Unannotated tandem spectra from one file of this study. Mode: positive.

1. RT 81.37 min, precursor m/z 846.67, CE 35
>20%: [831.23	826.85	803.96	828.53	711.17	834.70	835.58	831.86	801.95	754.07	830.36]
5-20%: [776.94	719.72	661.57	708.71	829.65	687.44	766.95	685.56	833.10	526.66	594.47	506.46	761.56	732.55	784.60	615.57	641.28]

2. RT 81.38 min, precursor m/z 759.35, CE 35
>20%: [749.74	747.40	741.59	743.52	745.43	742.64	740.46	616.22]
5-20%: [739.07	699.29	695.59	686.57	716.95	696.54	744.51	715.71	677.99	409.19	598.60	673.93	613.75	466.86	714.95	694.71	573.67	628.28	630.40	575.44]

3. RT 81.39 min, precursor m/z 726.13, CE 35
>20%: [707.35	713.48	710.43	709.27	717.01	681.81	712.70	666.90	615.91	716.37	714.74	657.57	711.33	706.27	659.42	654.46	708.32	682.87	696.08	648.53]
5-20%: [637.73	664.48	607.57	538.72	683.80	643.69	604.26	662.47]

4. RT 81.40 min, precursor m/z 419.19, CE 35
>20%: [376.25	401.24	377.31	227.03]
5-20%: [400.39	409.98	208.95	390.95	134.95	402.37	216.18	375.07	191.12	359.34	329.94	395.84	160.97	415.77	349.00	360.99	233.14	394.94	356.55	328.83	250.83	374.07	346.16	190.01]

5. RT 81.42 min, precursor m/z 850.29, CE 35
>20%: [834.62	737.56	761.04	597.12	657.35	714.86	830.38	832.76	689.71	590.14	601.59	464.90	633.77	583.43	767.49	808.33	540.61	647.73	789.91]
5-20%: [831.27	639.90	597.89	779.65	786.46	694.47	766.59	699.93	809.31]

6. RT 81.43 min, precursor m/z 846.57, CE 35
>20%: [829.92	828.15	835.18	828.77	826.90	830.90	734.87	782.70	717.95	771.50	832.64	585.22]
5-20%: [695.88	764.12	773.43	706.00	714.36	684.43	785.09	670.12	767.75	681.23	712.49	696.49	842.58	802.13	629.70	683.07]

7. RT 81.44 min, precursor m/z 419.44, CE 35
>20%: [401.15	377.18	227.08	402.12	374.80	395.92	375.86	344.66	329.83	191.12	359.10	347.68	216.18	409.77	346.60	392.26]
5-20%: [328.80	160.89	410.60	390.92	331.01	291.03	355.19	416.31	173.10	379.93	232.89	361.17]

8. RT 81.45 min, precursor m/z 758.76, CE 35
>20%: [748.93	747.30	739.95	746.10	740.82	749.58	744.87	743.25	741.52	742.55]
5-20%: [685.56	588.64	714.48	298.75	686.50	613.41	682.72	650.77	673.68	680.93	695.72	744.18	684.63	699.61	503.21	696.98	738.80	700.67]

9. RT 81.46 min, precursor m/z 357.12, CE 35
>20%: [356.76	339.14	354.41	313.06	287.07	314.21	345.81]
5-20%: [334.78	346.98	330.29	338.26	329.03	348.14	316.30	344.81	286.39	302.24	318.86	315.29	352.77	337.18	296.99	322.23	268.86	294.75	333.67	300.90	248.04]

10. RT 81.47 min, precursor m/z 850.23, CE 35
>20%: [832.65	601.68	839.18	830.80	715.14	785.85	759.07	763.50	767.48	837.80	761.20	836.99	467.43	845.29	728.77	777.72	834.54	762.19	712.62	727.76	768.50	719.99	714.14	662.79	695.28	705.67	692.63	685.17]

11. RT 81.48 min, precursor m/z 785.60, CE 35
>20%: [770.51	769.53	767.70	773.60	776.05	771.61	766.68	768.59	720.22	721.93	721.09	712.14]
5-20%: [703.43	765.03	722.96	668.97	725.78	670.12	716.08	658.23	699.82	723.93	698.48	671.01	692.80	713.23	724.61	714.58]

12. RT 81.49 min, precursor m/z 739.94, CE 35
>20%: [615.77	695.02	616.41	723.61	727.70	721.94	724.79	726.88	728.80	725.96	721.13	730.81	722.83	680.04	675.39	555.74	729.91	719.41	678.47	674.23	668.18	681.24	673.20	622.03	556.53]
5-20%: [657.17	575.52	627.51]

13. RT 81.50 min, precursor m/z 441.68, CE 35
>20%: [399.57	400.55	401.47	398.08	424.25	288.25	384.23	397.03	423.30	435.52]
5-20%: [413.77	352.23	306.02	402.53	418.95	403.65	441.94	415.79	296.11	305.17	385.92	385.01	430.38	367.88	380.03	421.86	436.46	376.35]

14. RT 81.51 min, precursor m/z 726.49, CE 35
>20%: [708.81	615.89	707.87	711.21	712.68	681.99	716.96	713.76	633.84	683.68	467.61	660.98	655.97	616.54	588.84	709.96	684.68	636.09	645.69	706.59	585.31	654.41	640.64	591.62]
5-20%: [573.40	540.54	683.07	408.96]

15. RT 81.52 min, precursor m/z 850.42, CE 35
>20%: [834.63	835.34	737.59	715.25	832.34	758.62	839.95	831.16	601.68	706.35	832.94	768.65	606.34	774.11	631.49	830.22	833.71	597.40	777.49	657.29	735.95	837.06	767.80	592.33	788.32	740.10	503.03	779.32]

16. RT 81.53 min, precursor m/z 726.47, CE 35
>20%: [708.22	615.81	714.22	713.22	682.33	716.99	710.74	709.46	711.61	683.45	706.20	661.19	652.76	718.21]
5-20%: [485.35	468.33	662.20	632.45	665.50	596.48	353.25	663.15	681.41	658.97	380.35	618.23	599.64	391.35]

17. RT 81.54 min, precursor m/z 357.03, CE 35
>20%: [356.91	339.04	338.40	313.10	285.98	328.72	284.87	287.09	268.99	333.97	300.77]
5-20%: [354.06	345.91	331.88	299.34	347.73	316.91	301.59	314.25	342.34	329.98	346.80	336.18	345.02	268.22	340.47	351.54	316.10]

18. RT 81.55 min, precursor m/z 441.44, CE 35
>20%: [400.08	401.33	398.16	288.30	397.03	429.91]
5-20%: [423.21	305.33	384.26	403.65	402.49	352.03	385.86	383.00	381.84	435.32	424.30	421.77	369.71	432.83	306.18	365.40	424.97	368.07	431.03	432.04	372.01	318.72]

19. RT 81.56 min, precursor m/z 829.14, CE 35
>20%: [811.63	703.95	809.63	764.91	668.93	810.38	765.62	814.44	818.76	716.76	759.50	808.74	817.46	653.20	590.61	715.44	720.47	516.23	674.42]
5-20%: [736.90	621.56	738.46	598.65	620.62	665.96	627.60	813.70	600.71]

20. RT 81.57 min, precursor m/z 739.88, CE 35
>20%: [694.94	727.13	615.82	721.48	723.86	725.96	678.05	730.64	719.44	588.10	673.80	697.74	722.68	724.69]
5-20%: [555.87	605.81	623.61	669.92	678.82	728.52	680.11	573.29	680.83	677.25	698.47	627.59	604.20	727.91]

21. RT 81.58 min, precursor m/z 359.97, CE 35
>20%: [359.94	341.40	315.91	316.79	342.19]
5-20%: [351.30	314.70	285.11	357.09	349.95	331.26	333.89	300.84	233.07	287.89	317.93	331.87	347.56	348.95	303.41	336.78	302.64	350.67	334.67	289.01	343.24	213.09	318.60]

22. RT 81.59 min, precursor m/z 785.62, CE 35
>20%: [770.18	767.18	776.38	773.81	721.68	771.29	769.11	720.88]
5-20%: [772.88	765.96	703.69	768.08	740.60	741.72	772.01	764.92	712.75	710.52	743.14	725.20	718.90	670.15	697.12	651.79	711.58	715.24	706.70	725.96]

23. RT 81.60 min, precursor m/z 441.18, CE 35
>20%: [399.87	430.08	397.10	401.51	440.96	426.91]
5-20%: [423.14	305.22	432.79	383.14	386.11	403.72	288.11	367.55	397.90	381.43	435.58	421.64	431.59	336.89	414.47	399.10	378.41	379.26	434.68	415.75	351.95	250.04]

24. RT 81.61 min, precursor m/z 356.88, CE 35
>20%: [356.87	285.99	338.15	284.96	339.14	346.99	313.08	330.62	286.88	313.91	312.30	333.81	328.34]
5-20%: [297.36	301.01	351.67	296.01	311.11	283.00	353.25	344.95	348.03	334.73	268.10	291.22	329.77	299.71	229.90]

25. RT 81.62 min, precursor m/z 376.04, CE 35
>20%: [331.81	358.21	330.89	375.68	332.88	246.83	319.23	366.87	317.11	357.28	306.15	349.21	369.88	366.00	175.04	303.99	340.94	359.15	347.05	333.97]
5-20%: [348.04	250.11	364.07	302.87	352.77	317.88	350.53	372.27]

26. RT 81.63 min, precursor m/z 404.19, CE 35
>20%: [386.29	361.08	358.71	394.73	392.46	359.69	385.18	377.88	378.76	395.74	383.31	397.98	380.64	396.70	362.90	288.34	331.61	235.20	276.93	294.63	332.45	341.42	363.86	379.67	389.36]
5-20%: [313.92	318.32	234.06]

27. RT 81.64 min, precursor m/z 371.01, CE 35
>20%: [353.06	370.61	326.86	352.24	329.66	328.22	371.25	368.14	342.85	354.23	365.78	255.56	359.83	363.97	344.84	369.08	347.44	332.77	314.35	362.89	310.99	256.65	346.06]
5-20%: [348.38	283.70	315.35	296.46	358.94]

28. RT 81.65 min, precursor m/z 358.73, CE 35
>20%: [358.80	340.21	341.26	314.08	335.79	314.93	299.00	315.92	353.64	347.65	355.79	332.49	317.01	342.18	334.64	232.12	231.40	243.97	318.08	352.77	302.77	270.11]
5-20%: [289.14	298.04	245.04	301.75	349.80	287.88]

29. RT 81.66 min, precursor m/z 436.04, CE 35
>20%: [418.39	345.99	424.66	417.58	426.55	393.11	427.32	346.93	363.71	378.41	400.26	428.06	365.78	410.59	435.96	375.64	318.81	391.71	331.78	288.18	361.89	394.01	395.07	309.37	366.71	249.16	408.68	429.10]

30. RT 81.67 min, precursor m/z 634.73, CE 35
>20%: [249.13	469.35	617.15	277.01	497.20	288.19	565.26	529.57	334.23	401.39	553.18	496.57	625.53]
5-20%: [470.38	511.45	558.31	452.34	512.53	498.38	395.15	447.26	566.37	508.41	402.42	289.25	626.18	250.19	592.43]

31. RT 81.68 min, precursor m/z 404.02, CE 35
>20%: [360.92	394.87	385.16	359.56	386.18	404.05	378.74	288.23	377.76	393.54	395.97	326.92	257.35	376.94	399.12	362.70	386.98	400.24	380.47]
5-20%: [329.49	235.27	346.67	349.86	273.95	282.86	259.06	317.93	397.86]

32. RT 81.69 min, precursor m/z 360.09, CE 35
>20%: [359.81	342.20	315.99	350.94	318.54	333.79	337.87	349.78	315.04	355.32	332.81	317.00]
5-20%: [287.94	288.71	357.57	283.78	336.79	348.47	286.03	345.92	321.67	356.43	303.99	285.32	250.77	299.10	303.09	338.86]

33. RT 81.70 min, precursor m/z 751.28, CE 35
>20%: [665.67	475.47	732.84	565.59	661.63	485.32	467.22	468.27	353.06	733.58	621.80	508.66	741.42]
5-20%: [738.83	440.27	354.09	476.41	422.22	706.28	371.27	622.56	742.32	450.44	662.55	734.69	315.21	457.30	388.26]

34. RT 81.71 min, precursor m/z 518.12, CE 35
>20%: [446.70	500.45	506.88	506.27	499.34	475.34	503.22	432.80	508.12	509.04	445.60	438.20	437.48	474.20	454.62	502.30	476.58	458.33]
5-20%: [455.64	351.93	394.92	443.64	429.06	459.34	501.34	386.42	462.28	382.60]

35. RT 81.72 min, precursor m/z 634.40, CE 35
>20%: [497.06	249.19	469.33	616.97	277.10	288.27	565.18	529.53	334.27	401.38	553.06	511.46]
5-20%: [625.47	452.27	512.43	395.24	447.23	508.31	557.97	402.24	615.69	470.28	384.14	592.34]
<5%: [498.44	445.14	558.60	345.20]

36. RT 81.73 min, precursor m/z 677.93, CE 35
>20%: [665.32	660.03	658.94	662.67	661.37	561.41	669.50	636.76	635.68	554.00	668.82	615.88	601.22	657.77	672.29	633.57]
5-20%: [588.58	605.78	609.17	663.54	611.30	507.32	620.40	560.37	666.23	552.41	584.50	596.03]

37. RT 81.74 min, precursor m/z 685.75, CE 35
>20%: [668.60	430.22	670.39	667.19	429.03	667.88	673.26	359.78	665.24	602.04	665.87	620.83	674.86	603.03	578.73	641.59	626.51	643.08]
5-20%: [473.91	553.21	358.62	597.35	463.70	676.25	325.45	356.31	567.09	568.28]

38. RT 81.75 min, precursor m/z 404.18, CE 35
>20%: [385.71	403.90	359.88	377.67	394.88	401.17	386.56	360.89	343.19	398.96	378.74	339.61]
5-20%: [288.46	331.75	376.94	380.81	348.07	380.01	395.83	318.55	362.01	383.34	376.12	344.69	349.21	329.47	292.16	392.85]

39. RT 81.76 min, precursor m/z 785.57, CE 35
>20%: [772.86	769.73	767.08	770.67	776.44	771.81	720.76	767.92	768.64	741.67	712.37	773.69	724.48	651.19	677.39	722.21	695.83]
5-20%: [708.13	645.22	760.93	726.30	575.28	649.79	678.22	701.43	494.03	625.95	725.44]

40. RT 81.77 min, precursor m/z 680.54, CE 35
>20%: [606.09	618.83	597.17	612.92	570.71	662.76	606.98	537.62	542.25	376.32	601.79	590.50	667.37	546.57	465.41	489.51	600.79	555.55	226.96	609.19	588.14	566.65	635.90	469.75	460.84	565.78]
5-20%: [614.06	604.97]

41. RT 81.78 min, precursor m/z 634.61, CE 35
>20%: [249.15	469.27	497.23	277.06	288.24	617.05	565.37	529.52	401.46	334.19	617.66]
5-20%: [553.08	558.25	496.56	511.48	512.47	498.33	625.53	395.17	508.31	452.38	470.28	402.35	250.18	278.09	289.33	616.35	626.14]

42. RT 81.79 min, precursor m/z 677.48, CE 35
>20%: [659.65	663.37	662.35	633.67	658.64	665.23	661.05	551.97	667.77	605.13	596.12	668.71	666.41	609.10]
5-20%: [533.73	531.78	615.48	539.54	664.24	482.38	614.60	425.94	584.39	476.48	587.85	632.77	612.05	618.81]

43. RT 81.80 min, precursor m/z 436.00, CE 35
>20%: [418.29	424.47	425.13	345.99	427.17	419.26	347.01	392.86	435.73	376.85	417.40	358.33	363.18	390.78	431.11	363.98	367.04	391.90	430.49	371.44	426.37	411.10	191.05	409.08	381.74]
5-20%: [400.00	382.54	362.07]

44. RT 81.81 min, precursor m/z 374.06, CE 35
>20%: [373.69	356.25	364.08	329.99	365.30	355.31	370.82	349.44	305.03	360.22	362.54	354.43	346.48	317.98	315.36	345.44	350.78]
5-20%: [322.56	331.92	361.56	371.70	347.70	231.05	231.83	351.84	331.04	301.59	299.62]

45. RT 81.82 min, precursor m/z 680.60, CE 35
>20%: [605.79	570.63	606.81	597.21	537.55	542.26	618.56	662.54	590.39	588.17	566.45	546.66	635.90	601.55	667.01	489.45	613.60	376.30	555.27	637.89	227.11	668.28	469.87	465.42	610.61	461.04	619.30	523.43]

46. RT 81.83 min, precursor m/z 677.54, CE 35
>20%: [659.53	666.46	662.48	668.21	665.12	611.51	613.08	604.50	667.31	634.20	658.01]
5-20%: [602.09	425.81	560.71	601.30	475.67	618.29	609.24	556.12	656.70	496.43	513.04	561.52	517.83	661.06	570.75	535.60	569.91]

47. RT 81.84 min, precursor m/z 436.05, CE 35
>20%: [424.80	430.53	392.08	417.73	366.92	345.88	427.37	331.76	435.80	346.86	375.40	418.44	426.74	390.97	400.34	358.32	377.31]
5-20%: [408.13	421.29	419.19	415.96	249.30	410.81	191.12	318.05	348.11	412.74	359.73]

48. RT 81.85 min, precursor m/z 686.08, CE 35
>20%: [430.00	429.22	668.36	667.44	670.85	674.51	359.81	666.47	620.69	358.78]
5-20%: [341.04	677.11	354.93	356.09	675.48	624.53	671.91	676.43	643.74	603.55	592.05	641.21	341.99	673.33	665.48	573.82	550.77	566.53]

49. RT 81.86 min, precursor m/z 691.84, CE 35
>20%: [674.42	679.23	675.87	649.15	673.36	611.28	612.47	618.80	682.36	631.22]
5-20%: [568.46	522.16	680.08	436.27	646.66	532.27	683.01	630.19	480.53	347.39	615.08	606.80	621.04	647.76	216.14	628.06	624.05	545.05]

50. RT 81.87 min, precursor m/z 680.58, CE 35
>20%: [606.70	597.04	566.01	542.28	605.88	618.71	555.42	662.71	537.73	590.47	603.44	664.24	376.31	570.49	588.25	601.84	613.49	667.98	636.42	600.92	546.67	465.44	571.31	227.00	469.99	609.49	598.17	612.58]

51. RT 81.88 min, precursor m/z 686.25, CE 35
>20%: [430.19	668.45	667.78	673.70	429.15	358.69	611.92	674.61	625.31	665.90	359.87]
5-20%: [670.37	676.12	564.72	642.60	677.03	669.56	671.96	486.21	557.57	627.14	528.41	341.06	341.97	613.19	356.04	568.15	425.15]
